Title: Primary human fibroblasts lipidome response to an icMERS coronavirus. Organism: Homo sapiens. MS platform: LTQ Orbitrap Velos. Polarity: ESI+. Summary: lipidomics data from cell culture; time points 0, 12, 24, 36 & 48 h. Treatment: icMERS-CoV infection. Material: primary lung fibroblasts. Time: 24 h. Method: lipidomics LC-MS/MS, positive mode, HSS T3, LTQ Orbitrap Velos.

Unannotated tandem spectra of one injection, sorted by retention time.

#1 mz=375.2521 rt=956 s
strong (>30%): 358.3318 357.4397 317.3333 291.2836 274.2260
medium (5-30%): 367.4341 356.7794 340.3113 339.2614 333.3242 329.3405 319.2060 318.2682 315.3051 301.2587 293.2255 292.2248 283.0028 275.2194 270.2729 260.2152 259.2138 255.2946 253.2319 237.2812 235.2601 231.1405 203.1253

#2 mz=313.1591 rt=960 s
strong (>30%): 295.2245 217.1269
medium (5-30%): 235.1493 149.1087 91.0718
weak (<5%): 267.3115 253.3149

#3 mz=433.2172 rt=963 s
strong (>30%): 193.1014 98.9841
medium (5-30%): 210.9511 115.0543 105.0335
weak (<5%): 208.9530

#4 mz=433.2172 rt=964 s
strong (>30%): 425.0803 415.2868
medium (5-30%): 424.2098 416.3529 414.6609 397.3392 375.4410 373.2095 351.2813 322.9405 320.9355 313.2329 309.1458 307.2738 193.1608 169.1027 104.9361
weak (<5%): 309.8140 209.0912

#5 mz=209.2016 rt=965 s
strong (>30%): 191.1479
medium (5-30%): 182.1946 151.1563 149.0420 135.0574 109.1010
weak (<5%): 168.0590 140.0873 139.1136 82.9705

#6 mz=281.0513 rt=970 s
strong (>30%): 263.1967
medium (5-30%): 245.1976 235.2307
weak (<5%): 223.1599 109.0484

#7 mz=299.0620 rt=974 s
strong (>30%): 283.1320 281.2648
medium (5-30%): 282.2590 263.2940 257.2067 239.1621 199.2063 165.1172 153.1845 135.1345
weak (<5%): 246.2744 221.2366 109.0737

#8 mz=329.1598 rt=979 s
strong (>30%): 273.0382 269.1371 268.2711 253.0591 187.0826
medium (5-30%): 311.3461 283.1647 251.0300 245.1125 216.9473 213.0169
weak (<5%): 294.3466 271.1125

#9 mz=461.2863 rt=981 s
strong (>30%): 450.3396 424.9143 370.4279 348.2914 345.3543 322.1337 292.6818 152.8540 140.1434 128.9551 108.8422 96.0350

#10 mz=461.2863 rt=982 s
strong (>30%): 444.3000 443.3299 405.4259 401.3105
medium (5-30%): 452.4859 446.3886 439.0133 425.4864 420.3415 417.3620 403.4668 387.3609 384.3209 374.4021 367.4036 341.1310 335.3282 323.3465 321.2777 305.2553 289.2590 283.1931 254.1848 208.1220 177.1734 137.0473
weak (<5%): 372.3643 322.3645

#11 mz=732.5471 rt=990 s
strong (>30%): 184.0735 133.0861
medium (5-30%): 716.7095 534.8450 277.2444 177.1122 113.9219
weak (<5%): 459.1368 381.0503 126.9652

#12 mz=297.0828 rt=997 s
strong (>30%): 281.1928 279.2349 219.1617
medium (5-30%): 261.3255 251.2129 205.2389 193.2024 181.1509 175.1398 137.1045 91.0736
weak (<5%): 237.1230 151.1371

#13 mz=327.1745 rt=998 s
strong (>30%): 309.2220 251.0442 207.1422 169.1325
medium (5-30%): 267.2333 249.1736 225.1865 214.2219 205.1849 70.0905
weak (<5%): 183.1280 175.0392 151.1392

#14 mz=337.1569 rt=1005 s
strong (>30%): 319.3846 277.1900
medium (5-30%): 320.3376 301.3363 295.1719 292.3238 291.2907 263.2263 223.2299
weak (<5%): 279.2789 251.2902 249.2806 142.9164

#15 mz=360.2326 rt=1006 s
strong (>30%): 343.3500 342.3743 315.3219
medium (5-30%): 344.2450 325.1609 324.1471 317.2810 302.2763 300.3517 298.1179 297.2047 290.2332 275.1314 257.8965 243.1262 222.2277 219.2197 209.0966 206.1840 205.0913 204.1334 194.0993 122.0108 120.9805
weak (<5%): 282.2915 263.2889 245.2516

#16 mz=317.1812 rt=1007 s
strong (>30%): 118.0391 117.0261
medium (5-30%): 299.1964 271.2257 197.2007 195.2362 194.1588 193.1528 119.0271 106.1252
weak (<5%): 261.3177 196.2041

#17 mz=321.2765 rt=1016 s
strong (>30%): 303.2153 209.1457
medium (5-30%): 285.3411 279.1807 275.2352 263.1606 258.1382 256.3016 221.2584 195.2350 177.2044 156.1016 151.1219 149.1780 137.1209 109.0885
weak (<5%): 304.0036 291.3398 265.1686 261.1294 253.3040 245.1856 233.1747 201.1351 193.2145 141.1115 95.1341

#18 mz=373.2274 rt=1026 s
strong (>30%): 357.0725 355.3120 355.2117 344.7441 319.1240 295.0721 284.2612 283.2621 167.1702 128.9538 124.8353 122.9977

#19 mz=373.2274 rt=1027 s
strong (>30%): 355.4262
medium (5-30%): 357.1250 356.3028 337.3777 329.3064 317.2317 313.3547 295.2901 283.3405 271.3051 194.1826 193.2392 139.0822
weak (<5%): 357.7376 341.4109 255.3064 253.2469 221.2453 105.0700

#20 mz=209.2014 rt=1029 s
strong (>30%): 191.1489
medium (5-30%): 168.1047 153.0537 149.0893 144.9618 133.1053 123.0205 112.9478
weak (<5%): 165.1937

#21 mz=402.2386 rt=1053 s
strong (>30%): 385.3836 384.6969 383.8614 370.3799 367.4345 318.3014
medium (5-30%): 393.4577 366.4261 360.6714 359.2616 358.2276 357.3394 347.2434 346.2963 344.2409 343.3073 342.1712 339.2100 317.2738 299.2808 288.3213 271.1723 265.2321 231.1545 225.2564 217.2124 193.1369 138.1384

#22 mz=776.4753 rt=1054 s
strong (>30%): 759.4994 655.4304
medium (5-30%): 758.4905 591.6205 551.3204 329.2993
weak (<5%): 715.3585 477.4581

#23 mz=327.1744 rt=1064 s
strong (>30%): 309.3382 251.0039 249.1408 233.1201 209.1701
medium (5-30%): 291.3174 284.2537 269.1658 267.2000 239.2413 237.1445 231.2405 225.1956 223.1120 221.1436 207.1359 205.1384 193.0956 184.1143 183.1609 181.1396 177.1541 175.1213 167.2128 133.0598 121.0897 117.0102 105.0659

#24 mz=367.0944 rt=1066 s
strong (>30%): 349.3813 309.0296
medium (5-30%): 350.3840 340.1336 331.3847 325.3416 321.3997 311.2151 307.2505 293.2660 245.2247 140.0994 138.0643
weak (<5%): 239.2666 237.0988 217.1320

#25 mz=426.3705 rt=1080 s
strong (>30%): 409.4427
medium (5-30%): 418.3161 408.4156 391.3765 381.3624 368.2393 367.0656 366.0728 363.3310 326.7662 323.3570 299.3681
weak (<5%): 390.3729 383.0646 345.3239 337.3807 308.2261 306.0035 164.0834

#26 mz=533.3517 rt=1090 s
strong (>30%): 516.3431 515.3503 489.1230 473.4575 413.2567 404.4642
medium (5-30%): 531.7834 525.0652 522.1589 508.9210 497.9383 497.2488 482.5565 479.2851 475.4237 470.4489 449.1557 448.3324 414.3780 399.1955 395.3088 390.4478 385.4491 379.3033 321.2735 292.3043 291.2978 151.0618

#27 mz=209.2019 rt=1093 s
strong (>30%): 191.1197
medium (5-30%): 200.7697 173.1005 167.9762 167.1316 163.0657 153.1731 151.1180 150.0331 138.0133 132.9467 109.0695 95.1297
weak (<5%): 191.8577 127.1027

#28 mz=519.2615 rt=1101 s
strong (>30%): 460.3683 459.3867
medium (5-30%): 502.3693 501.3997 489.3588 477.3672 461.4051 405.4534
weak (<5%): 463.3007 439.2824 435.1807 423.7271 382.2758 337.2790 299.1154

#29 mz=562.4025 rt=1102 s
strong (>30%): 545.4566 544.5601 543.8120 502.7876 452.8026
medium (5-30%): 553.5632 551.1084 546.2419 527.4677 521.2133 519.3867 517.3320 504.6065 500.8125 486.4822 475.2639 473.1964 462.6537 414.2744 406.4630 398.8133 362.3479 321.2853 316.1194 295.0509 280.2670 249.1676 137.0029

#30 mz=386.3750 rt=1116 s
strong (>30%): 328.3197 283.2639 128.9532
medium (5-30%): 352.6661 335.0533 326.8971 291.0724 234.7309 228.2890 206.1073 204.9863 112.1333 106.0103

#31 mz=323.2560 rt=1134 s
strong (>30%): 305.3112
medium (5-30%): 306.2759 295.2512 279.3014 277.2553 268.2603 267.0739 265.1347 263.1900 262.2914 245.1519 219.2754 203.1744 193.1759 185.2034 177.0613 169.1489 165.1670 163.0494 137.0990 123.1650 109.0905 97.0536
weak (<5%): 261.2076 237.2569 139.1167 127.0218

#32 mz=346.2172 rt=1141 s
strong (>30%): 311.1465 207.0750
medium (5-30%): 329.1877 328.2759 288.2549 244.1727 233.1300
weak (<5%): 321.0484

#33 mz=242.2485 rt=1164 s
strong (>30%): 225.1433 224.1535 182.0450
medium (5-30%): 206.1141 199.1328 186.0751 183.0793 171.0764 168.1572 166.1097 143.1040 98.1241
weak (<5%): 113.0857

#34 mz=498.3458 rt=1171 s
strong (>30%): 437.2042 186.0779 185.0773 184.0736 104.1069
medium (5-30%): 498.3458 480.3360 167.9802 105.1103

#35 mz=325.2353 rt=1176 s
strong (>30%): 307.3155
medium (5-30%): 308.3527 293.3670 289.3581 281.1093 269.3369 267.1926 265.3112 261.2841 253.2207 205.1711 181.1463 136.9627
weak (<5%): 247.1489 171.1655 165.1422 161.1198 95.0288

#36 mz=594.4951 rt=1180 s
strong (>30%): 577.4973 289.1138
medium (5-30%): 576.5730 535.3367 505.4601 433.4089 361.2514 217.0990 184.0108 145.0820
weak (<5%): 534.4059

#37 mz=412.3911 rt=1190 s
strong (>30%): 395.3263 394.3586
medium (5-30%): 402.8154 377.3139 355.1982 352.3648 348.7231 335.3172 334.6930 328.3417 324.3430 290.2071 281.3278 269.1661 267.2490 241.2060
weak (<5%): 370.2395 327.1236 299.3178 275.2959 172.9059

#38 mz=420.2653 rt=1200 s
strong (>30%): 403.3358 402.3708 378.1859
medium (5-30%): 411.3326 401.2874 390.3166 388.3815 384.3436 378.9850 376.3002 375.3348 364.2592 363.0238 362.2205 361.2394 343.1493 339.2508 333.1143 315.0774 312.9823 305.2151 293.1711 291.1605 290.1262 272.2691 237.1870 222.2106 112.1077

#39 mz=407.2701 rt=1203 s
strong (>30%): 389.3494 301.7095 276.1335 172.9441 171.9435 153.0842 149.0594 135.8946 133.0863 123.1167 109.1018

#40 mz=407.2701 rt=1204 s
strong (>30%): 389.3197 239.1363
medium (5-30%): 391.2234 390.3159 375.4042 371.3209 351.1818 349.3865 347.3518 305.3672 301.2217 291.2187 285.2979 183.1918 177.0883 133.0614
weak (<5%): 372.4553 257.2214 158.0804

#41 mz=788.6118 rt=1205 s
strong (>30%): 771.7401 603.6353
medium (5-30%): 770.8282 581.5236 465.7306 407.3286 349.2538 347.1729 291.1731 289.2365 231.0444 184.1099 173.1183
weak (<5%): 728.6297 405.4308

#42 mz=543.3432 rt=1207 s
strong (>30%): 526.4980 525.5137 508.5059 485.4236
medium (5-30%): 535.0889 519.3035 504.8560 498.5239 497.3145 496.4663 487.5276 486.2361 483.3315 481.3948 467.4284 458.1931 457.3796 441.4861 423.4135 421.4963 405.4535 400.2819 399.3215 354.8324 293.2881 282.2961 253.2774 237.0699

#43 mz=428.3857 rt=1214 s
strong (>30%): 411.3875 410.3537 383.1490 341.0779 318.9497 270.2663
medium (5-30%): 393.3736 392.2552 371.1685 368.4189 365.3736 359.1103 343.1880 339.2331 316.3420 309.3612 296.1771 286.9669 269.2734 209.0359 185.1171 129.0041 110.9944
weak (<5%): 416.2024 311.3310 285.1889 186.0824 140.0761

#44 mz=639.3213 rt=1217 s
strong (>30%): 611.3859
medium (5-30%): 621.3972 583.3445 433.2487 369.2861

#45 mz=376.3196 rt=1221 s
strong (>30%): 359.2779 358.3348
medium (5-30%): 360.1905 348.4284 345.2850 334.7282 331.3982 318.6831 316.3444 306.1986 299.2038 297.3553 293.2583 292.2689 274.2617 258.2096 236.1813 233.2577 226.2405 222.2167 221.0974 209.2166 195.1289 191.1998 179.1311 137.1778 119.0901 110.1313

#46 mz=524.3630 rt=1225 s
strong (>30%): 506.4312 463.2841
medium (5-30%): 507.5088 504.5254 464.2413 185.0650 184.0161
weak (<5%): 479.4314

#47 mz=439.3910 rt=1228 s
strong (>30%): 422.4623 421.3621
medium (5-30%): 383.2466 379.2634 351.4363 239.1577
weak (<5%): 393.3238 317.2375

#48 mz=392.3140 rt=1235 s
strong (>30%): 392.3136 263.1813 262.1778
medium (5-30%): 375.3053 337.0235 222.1794
weak (<5%): 251.1808 221.1741 150.0890

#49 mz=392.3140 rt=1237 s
strong (>30%): 376.3328 375.3276 263.2448
medium (5-30%): 357.4010 281.1824 279.2737 262.1578 251.1441 250.1646 222.2371 221.1437 220.1929
weak (<5%): 348.2750 335.3398 277.2356 265.2574 249.2166 234.2556 223.2385 169.0518 151.1656 149.0145

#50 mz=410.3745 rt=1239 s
strong (>30%): 350.3704
medium (5-30%): 393.4334 392.3898 369.2457 352.4251

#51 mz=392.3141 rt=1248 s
strong (>30%): 374.3682 262.1839
medium (5-30%): 280.2362 279.1050 261.2393 250.1927 236.1765 233.1671 148.9796
weak (<5%): 375.4210 192.1589
